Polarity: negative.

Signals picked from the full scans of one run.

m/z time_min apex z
307.067 7.16 1.6e5 -
855.136 7.16 1.3e5 1
186.017 7.16 1.1e5 -
435.095 7.16 7.3e4 -
933.165 7.16 6.8e4 -
156.002 7.16 4.1e4 -
90.028 7.16 3.5e4 -
453.118 7.16 3.5e4 -
481.101 7.18 6.5e4 -
134.049 7.18 1.1e5 -
112.986 7.18 5.2e4 -
425.075 7.18 4.1e4 -
453.105 7.20 2.5e5 -
436.092 7.20 2.3e5 1
407.064 7.20 1.9e5 -
339.058 7.20 9.9e4 -
247.027 7.20 9.3e4 -
305.069 7.20 8.3e4 -
551.106 7.20 6.7e4 1
491.085 7.20 5.7e4 -
323.027 7.20 5.6e4 -
335.080 7.20 5.3e4 -
361.041 7.20 4.3e4 -
439.076 7.20 3.7e4 -
436.079 7.21 2.2e5 -
348.075 7.21 1.1e5 -
161.046 7.21 5.4e4 -
251.078 7.21 4.8e4 -
310.050 7.23 6.3e4 -
142.015 7.23 2.8e5 -
189.041 7.23 2.4e5 -
124.004 7.23 4.4e4 -
202.027 7.23 4.0e4 -
174.017 7.23 3.5e4 -
669.097 7.26 7.0e4 1
237.062 7.26 4.2e4 -
149.034 7.26 3.9e4 -
163.080 7.26 3.8e4 -
194.989 7.26 3.6e4 -
146.025 7.26 3.5e4 -
